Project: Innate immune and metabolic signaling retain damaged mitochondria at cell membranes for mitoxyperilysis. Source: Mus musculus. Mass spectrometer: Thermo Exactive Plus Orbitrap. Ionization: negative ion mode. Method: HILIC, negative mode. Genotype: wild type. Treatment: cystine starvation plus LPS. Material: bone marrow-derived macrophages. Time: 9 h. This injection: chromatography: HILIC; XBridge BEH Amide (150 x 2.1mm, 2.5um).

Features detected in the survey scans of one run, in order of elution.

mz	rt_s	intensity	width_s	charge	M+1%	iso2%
881.5217	656	2.5e5	12	1	54	-
158.0822	656	1.9e5	24	-	-	-
158.9390	656	1.8e5	88	-	-	-
520.2567	656	1.8e5	10	-	-	-
735.5230	656	1.6e5	10	-	-	-
599.3201	656	1.2e5	15	1	30	-
119.0169	656	5.2e4	132	-	-	-
135.0312	656	4.3e4	71	-	-	-
709.5075	658	3.5e5	15	1	34	-
871.5381	658	3.3e5	15	1	55	-
450.2985	658	3.1e5	12	-	-	-
723.5230	658	2.2e5	10	-	-	-
572.3490	658	1.4e5	10	-	-	-
185.1116	658	1.0e5	177	-	-	-
211.0610	658	9.1e4	309	-	-	-
252.0873	658	8.2e4	10	-	-	-
203.0496	658	5.7e4	15	-	-	-
869.5229	658	4.6e4	10	-	-	-
452.1048	658	4.3e4	12	-	-	-
416.0216	658	3.9e4	95	-	-	-
873.5882	658	3.8e4	15	-	-	-
758.5009	661	7.2e5	19	1	39	-
812.5477	661	6.6e5	32	1	58	25
166.0179	661	3.5e5	80	-	-	-
784.5163	661	2.4e5	24	-	-	-
873.5538	661	2.3e5	17	1	51	-
597.3044	661	2.1e5	15	1	33	-
416.1282	661	2.0e5	17	1	32	-
855.5066	661	1.1e5	10	-	-	-
602.3017	661	1.0e5	7	-	-	-
460.2829	661	9.1e4	10	-	-	-
345.0679	661	7.1e4	37	-	-	-
354.2699	661	7.1e4	15	-	-	-
314.1718	661	6.3e4	22	-	-	-
463.2643	661	6.3e4	22	-	-	-
845.5592	661	6.0e4	15	-	-	-
604.3177	661	5.9e4	12	-	-	-
214.0275	661	5.3e4	22	-	-	-
420.1695	661	4.7e4	57	-	-	-
184.0977	661	4.0e4	66	-	-	-
616.2929	663	4.7e5	10	-	-	-
774.5321	663	4.6e5	29	1	45	11
508.3395	663	3.0e5	10	1	25	-
494.2413	663	2.9e5	12	-	-	-
618.2897	663	2.6e5	10	-	-	-
164.0353	663	2.6e5	24	-	-	-
746.4990	663	2.2e5	22	1	42	-
578.3017	663	2.2e5	10	-	-	-
169.8336	663	2.2e5	49	-	-	-
847.5743	663	1.7e5	17	1	52	-
164.8393	663	1.6e5	15	-	-	-
287.0548	663	1.5e5	34	-	-	-
772.5162	663	1.1e5	22	1	50	-
220.0646	663	8.4e4	12	-	-	-
171.8321	663	8.3e4	51	-	-	-
580.2987	663	7.6e4	12	-	-	-
800.5479	663	7.0e4	27	1	41	-
152.0022	663	6.9e4	66	-	-	-
580.3176	663	6.4e4	12	-	-	-
275.1069	663	5.5e4	17	-	-	-
216.1239	663	5.4e4	69	-	-	-
152.9957	663	4.1e4	49	-	-	-
308.0983	663	3.9e4	76	-	-	-
580.3617	666	3.3e5	10	1	29	-
341.1966	666	2.0e5	218	-	-	-
135.0451	666	1.4e5	39	-	-	-
434.2672	666	1.2e5	10	-	-	-
614.2771	666	1.2e5	10	-	-	-
506.3240	666	1.1e5	17	-	-	-
802.5634	666	7.3e4	44	1	48	-
819.5415	666	6.5e4	15	-	-	-
746.5353	666	4.4e4	20	-	-	-
544.3164	668	4.1e5	10	-	-	-
544.3525	668	2.1e5	10	-	-	-
291.1016	668	1.9e5	17	-	-	-
571.2889	668	1.5e5	15	-	-	-
334.1328	668	1.5e5	12	-	-	-
821.5573	668	1.3e5	17	1	39	-
847.5387	668	1.1e5	12	1	61	-
846.5072	668	7.8e4	29	-	-	-
818.4739	668	6.9e4	22	-	-	-
124.0072	668	5.9e4	20	-	-	-
289.0520	668	5.7e4	29	-	-	-
245.1027	668	5.5e4	32	-	-	-
831.5049	668	5.3e4	12	-	-	-
833.5205	670	7.8e5	15	-	-	-
542.3370	670	5.1e5	12	-	-	-
734.5001	670	4.9e5	27	1	40	12
554.3022	670	1.5e5	10	-	-	-
201.0547	670	1.5e5	30	-	-	-
188.0927	670	1.5e5	12	-	-	-
524.2773	670	1.4e5	12	-	-	-
75.0084	670	1.3e5	17	-	-	-
275.1033	670	1.3e5	15	-	-	-
526.2930	670	9.8e4	12	-	-	-
849.5546	670	9.5e4	15	-	-	-
124.9913	670	9.4e4	76	-	-	-
165.0780	670	7.5e4	25	-	-	-
344.1824	670	7.3e4	17	-	-	-
502.2929	670	4.9e4	17	-	-	-
275.0355	670	4.4e4	76	-	-	-
196.0283	670	4.3e4	76	-	-	-
293.0541	670	4.1e4	27	-	-	-
849.5897	670	3.9e4	15	-	-	-
160.9354	670	3.9e4	71	-	-	-
170.0458	670	3.8e4	57	-	-	-
203.0515	670	3.8e4	10	-	-	-
554.3465	673	1.0e6	10	1	29	-
835.5360	673	9.9e5	15	-	-	-
588.2601	673	3.9e5	10	-	-	-
259.1295	673	2.9e5	15	1	22	-
316.0816	673	2.9e5	29	1	12	30
590.2571	673	2.4e5	10	-	-	-
706.4684	673	1.9e5	17	1	47	-
807.5050	673	1.7e5	15	-	-	-
544.3339	673	1.3e5	10	-	-	-
492.3451	673	1.0e5	10	-	-	-
408.2516	673	8.6e4	10	-	-	-
292.1220	673	7.7e4	69	-	-	-
748.5179	673	7.7e4	30	1	45	-
720.4841	673	6.5e4	22	-	-	-
163.8402	673	5.6e4	37	-	-	-
804.5420	673	4.9e4	20	-	-	-
108.9018	673	4.5e4	103	-	-	-
229.1191	673	4.1e4	27	-	-	-
500.2774	675	3.1e5	12	1	27	-
134.0611	675	2.9e5	12	-	-	-
538.2669	675	2.1e5	10	-	-	-
112.0152	675	2.0e5	17	-	-	-
194.9057	675	1.9e5	64	-	-	-
194.0457	675	9.9e4	17	-	-	-
552.3293	675	9.6e4	10	-	-	-
540.2638	675	6.6e4	10	-	-	-
128.9991	675	4.0e4	68	-	-	-
528.2852	678	5.6e5	12	1	28	-
309.0911	678	5.4e5	34	1	16	-
276.9776	678	2.4e5	66	-	-	-
360.1595	678	2.3e5	15	1	13	-
516.2853	678	1.8e5	10	-	-	-
279.1112	678	1.7e5	12	-	-	-
295.0755	678	1.4e5	12	-	-	-
396.1362	678	1.3e5	15	-	-	-
540.3658	678	1.3e5	7	-	-	-
896.5905	678	8.0e4	10	-	-	-
265.0372	678	5.6e4	54	-	-	-
404.1857	678	5.3e4	10	-	-	-
281.1083	678	4.7e4	20	-	-	-
398.1332	678	4.3e4	17	-	-	-
136.8630	680	1.0e6	61	-	-	-
762.5321	680	2.3e5	42	1	73	20
514.3059	680	1.9e5	10	-	-	-
466.3294	680	1.8e5	10	-	-	-
466.2933	680	1.7e5	10	-	-	-
277.1189	680	1.4e5	15	-	-	-
163.0400	680	1.3e5	42	-	-	-
222.0769	680	6.1e4	15	-	-	-
119.9469	680	3.7e4	42	-	-	-
191.0576	683	4.0e5	15	-	-	-
192.0501	683	2.0e5	15	-	-	-
148.0437	683	1.4e5	12	-	-	-
394.1439	683	1.1e5	12	-	-	-
476.2776	683	8.7e4	17	-	-	-
438.1698	683	5.1e4	10	-	-	-
502.2698	685	4.4e5	10	-	-	-
353.1173	685	2.3e5	12	1	16	-
504.2668	685	1.2e5	10	-	-	-
465.1807	685	9.9e4	12	-	-	-
278.9746	685	9.7e4	66	-	-	-
389.0940	685	9.3e4	27	-	-	-
430.1205	685	9.2e4	10	-	-	-
162.0230	685	7.8e4	22	-	-	-
501.1572	685	7.2e4	12	-	-	-
222.9904	685	5.4e4	61	-	-	-
816.5792	685	5.2e4	52	1	49	-
426.1467	685	4.7e4	12	-	-	-
203.0519	685	4.2e4	15	-	-	-
74.9905	685	3.9e4	17	-	-	-
582.3776	688	3.5e5	10	-	-	-
450.2621	688	1.6e5	10	-	-	-
450.2986	688	1.5e5	10	-	-	-
508.3397	688	1.0e5	15	-	-	-
438.2986	688	1.0e5	10	-	-	-
177.0226	688	1.0e5	129	-	-	-
390.1701	688	8.0e4	25	-	-	-
367.1331	688	4.8e4	47	-	-	-
379.1330	688	4.7e4	22	-	-	-
556.3178	690	7.3e5	10	1	26	28
494.2413	690	1.0e5	10	-	-	-
317.0656	690	4.3e4	32	-	-	-
487.2228	690	4.0e4	10	-	-	-
176.0386	693	2.5e5	15	-	-	-
234.0630	693	1.2e5	32	-	-	-
281.0887	693	1.1e5	34	-	-	-
448.3065	695	5.3e5	12	1	24	-
334.2516	695	2.2e5	15	1	18	32
542.3372	695	2.1e5	10	-	-	-
451.1648	695	5.2e4	25	-	-	-
461.2072	695	4.7e4	12	-	-	-
300.9676	695	4.2e4	57	-	-	-
417.1809	695	4.1e4	10	-	-	-
238.0753	698	7.5e5	17	1	7	-
619.2902	698	5.8e5	10	1	28	-
554.3466	698	2.4e5	7	-	-	-
241.1191	698	2.0e5	17	-	-	-
213.0170	698	1.3e5	30	-	-	-
286.0708	698	9.4e4	30	-	-	-
524.2776	698	9.1e4	10	-	-	-
484.2832	698	7.2e4	10	-	-	-
516.3218	700	3.3e5	10	-	-	-
528.2853	700	2.6e5	10	-	-	-
142.0508	700	1.6e5	12	-	-	-
500.2775	700	1.5e5	10	-	-	-
265.0573	700	9.5e4	30	-	-	-
478.2934	702	6.2e5	10	1	25	-
75.0084	702	7.2e4	27	-	-	-
750.3536	702	5.9e4	10	-	-	-
198.9542	705	5.3e5	51	-	-	-
392.1824	705	2.0e5	12	1	19	-
330.9185	705	1.7e5	54	1	22	48
502.2698	705	1.7e5	7	-	-	-
252.9412	705	1.2e5	59	-	-	-
568.2682	705	1.1e5	12	-	-	-
197.9578	705	9.8e4	56	-	-	-
415.1499	705	5.5e4	12	-	-	-
570.2840	705	4.4e4	17	-	-	-
452.2779	707	5.7e5	10	1	19	-
258.9206	707	1.5e5	47	-	-	-
200.0385	707	8.7e4	27	-	-	-
276.9311	707	8.5e4	49	-	-	-
544.2670	707	5.5e4	17	-	-	-
546.2826	707	3.9e4	25	-	-	-
522.2828	710	5.5e5	17	1	23	-
621.3060	710	5.3e5	12	1	31	-
135.0504	710	2.5e5	10	-	-	-
262.1130	710	2.4e5	10	-	-	-
264.1101	710	1.5e5	10	-	-	-
625.3371	710	1.1e5	12	1	32	-
336.2671	710	1.1e5	12	-	-	-
623.3219	710	9.0e4	15	-	-	-
378.1492	710	6.5e4	17	-	-	-
275.9812	710	5.8e4	61	-	-	-
329.9223	710	4.5e4	39	-	-	-
618.3918	712	1.1e5	7	-	-	-
643.2896	712	1.1e5	10	-	-	-
348.1559	712	6.0e4	12	-	-	-
199.9538	712	5.9e4	39	-	-	-
510.3192	712	5.9e4	12	-	-	-
520.2672	712	5.8e4	12	-	-	-
172.0402	712	5.4e4	29	-	-	-
510.2831	712	4.0e4	15	-	-	-
496.2673	715	1.7e5	17	1	24	-
682.3112	715	1.6e5	10	1	32	-
351.1016	715	8.1e4	12	-	-	-
247.0754	715	4.9e4	38	-	-	-
293.1137	715	4.7e4	15	-	-	-
254.9382	715	3.8e4	61	-	-	-
383.0123	717	1.2e5	19	-	-	-
172.0209	717	1.0e5	22	-	-	-
135.0473	717	9.3e4	7	-	-	-
336.1231	717	6.0e4	27	-	-	-
286.9115	717	5.1e4	29	-	-	-
99.9257	717	4.6e4	61	-	-	-
171.8321	717	4.5e4	12	-	-	-
392.2321	717	4.3e4	12	-	-	-
297.0678	717	4.2e4	17	-	-	-
170.0238	720	3.7e5	22	-	-	-
585.3046	720	2.0e5	10	1	28	-
180.0335	720	1.8e5	66	-	-	-
590.3592	720	1.7e5	7	-	-	-
192.0335	720	1.5e5	75	-	-	-
312.9079	720	1.3e5	59	-	-	-
595.2888	720	1.3e5	12	-	-	-
347.1165	720	1.2e5	17	-	-	-
494.2518	720	1.0e5	15	-	-	-
172.0048	720	6.1e4	19	-	-	-
314.9048	720	5.3e4	56	-	-	-
349.1135	720	5.2e4	12	-	-	-
192.9897	720	5.0e4	19	-	-	-
668.2945	720	4.4e4	21	-	-	-
134.9895	720	3.8e4	12	-	-	-
583.3251	722	6.1e5	12	1	27	-
176.0386	722	1.7e5	24	-	-	-
153.8685	722	8.7e4	92	-	-	-
169.0618	722	6.0e4	14	-	-	-
571.2889	724	8.8e5	12	1	27	-
111.0199	724	3.1e5	17	-	-	-
203.0495	724	1.5e5	17	-	-	-
314.1716	724	9.8e4	14	-	-	-
232.9244	724	6.6e4	34	-	-	-
171.8316	724	5.2e4	32	-	-	-
255.8216	724	4.7e4	56	-	-	-
454.1106	727	2.9e5	17	1	23	-
92.0252	727	1.7e5	24	-	-	-
330.1668	727	1.4e5	14	-	-	-
697.3591	727	1.3e5	12	-	-	-
257.8188	727	4.9e4	41	-	-	-
838.0099	727	4.8e4	21	-	-	-
244.0590	727	3.9e4	17	-	-	-
136.0282	729	9.7e5	24	1	5	-
557.3098	729	4.9e5	12	1	28	-
180.0335	729	3.4e5	12	-	-	-
163.8393	729	2.7e5	19	-	-	-
569.2730	729	8.1e4	12	-	-	-
282.0325	729	7.5e4	17	-	-	-
168.8361	729	6.9e4	86	-	-	-
187.0611	729	6.7e4	194	-	-	-
408.1924	729	4.2e4	27	-	-	-
215.1035	729	3.9e4	36	-	-	-
175.0611	729	3.8e4	31	-	-	-
144.0665	732	5.4e5	14	-	-	-
111.0199	732	5.0e5	9	-	-	-
424.1543	732	4.9e5	12	1	16	-
541.1706	732	3.9e5	24	-	-	-
350.1509	732	2.3e5	12	-	-	-
167.8366	732	1.6e5	45	-	-	-
111.0087	732	1.3e5	12	-	-	-
172.9578	732	1.2e5	31	-	-	-
286.9249	732	1.0e5	22	-	-	-
288.9222	732	9.1e4	12	-	-	-
250.9481	732	7.8e4	17	-	-	-
152.0353	732	6.8e4	29	-	-	-
135.0137	732	6.2e4	12	-	-	-
201.1130	732	5.5e4	16	-	-	-
469.1408	732	5.3e4	28	-	-	-
290.9192	732	5.0e4	7	-	-	-
339.0502	732	4.9e4	24	-	-	-
280.0357	734	2.9e5	14	-	-	-
200.0561	734	2.0e5	14	-	-	-
540.1745	734	1.2e5	19	-	-	-
382.0399	734	9.1e4	19	-	-	-
167.0349	734	8.2e4	28	-	-	-
836.5469	734	7.7e4	12	-	-	-
72.5536	734	7.2e4	9	-	-	-
518.1439	734	6.3e4	12	-	-	-
415.2349	734	6.1e4	19	-	-	-
405.0434	734	6.0e4	24	-	-	-
209.9338	734	5.5e4	14	-	-	-
257.0775	734	5.2e4	31	-	-	-
327.1135	736	6.0e5	24	-	-	-
220.9707	736	3.3e5	31	-	-	-
172.0615	736	2.0e5	14	-	-	-
380.0430	736	2.0e5	21	-	-	-
201.8020	736	9.7e4	16	-	-	-
279.0037	736	8.5e4	26	-	-	-
252.0874	736	6.2e4	14	-	-	-
110.0246	736	6.1e4	12	-	-	-
204.0906	736	5.6e4	26	-	-	-
155.8655	736	5.6e4	85	-	-	-
215.0924	736	5.5e4	12	-	-	-
280.9371	736	4.1e4	19	-	-	-
208.9344	739	3.2e5	90	-	-	-
326.0825	739	3.0e5	26	-	-	-
260.0440	739	2.6e5	24	-	-	-
406.0395	739	2.5e5	26	-	-	-
222.0771	739	1.1e5	19	-	-	-
408.0366	739	9.1e4	21	-	-	-
302.1229	739	8.8e4	21	-	-	-
301.9273	739	8.7e4	21	-	-	-
201.0768	739	8.7e4	14	-	-	-
110.0359	739	8.0e4	24	-	-	-
175.0012	739	7.5e4	24	-	-	-
187.0191	739	6.8e4	24	-	-	-
297.0842	739	5.6e4	26	-	-	-
163.0393	739	5.3e4	12	-	-	-
189.0767	739	4.8e4	43	-	-	-
122.0247	739	4.4e4	28	-	-	-
313.1318	741	4.9e5	16	1	21	37
234.0802	741	3.9e5	26	1	18	-
240.0460	741	2.0e5	26	-	-	-
185.0221	741	1.7e5	28	-	-	-
222.9677	741	1.4e5	28	-	-	-
302.0088	741	1.2e5	21	-	-	-
289.0524	741	1.1e5	7	-	-	-
250.9811	741	8.6e4	48	-	-	-
96.9695	741	6.7e4	63	-	-	-
294.1793	741	6.6e4	21	-	-	-
412.1100	741	6.2e4	14	-	-	-
138.9706	741	6.0e4	129	-	-	-
329.0851	741	5.9e4	19	-	-	-
283.1183	741	5.8e4	19	-	-	-
130.0872	741	5.4e4	16	-	-	-
96.9600	741	5.4e4	55	-	-	-
302.0013	741	5.3e4	19	-	-	-
174.8288	741	4.6e4	14	-	-	-
304.0058	741	4.4e4	19	-	-	-
194.0456	743	2.0e5	19	-	-	-
157.1233	743	1.7e5	163	-	-	-
252.0816	743	1.4e5	24	-	-	-
145.0505	743	1.2e5	26	-	-	-
99.0087	743	9.4e4	45	-	-	-
346.0731	743	8.8e4	12	-	-	-
302.2024	743	7.7e4	17	-	-	-
312.0942	743	7.4e4	21	-	-	-
542.1743	743	7.4e4	19	-	-	-
271.0407	743	6.0e4	28	-	-	-
208.8451	743	5.6e4	21	-	-	-
321.0946	743	5.2e4	12	-	-	-
267.0864	743	5.1e4	19	-	-	-
278.9747	743	4.0e4	17	-	-	-
324.0851	746	1.0e6	26	1	12	-
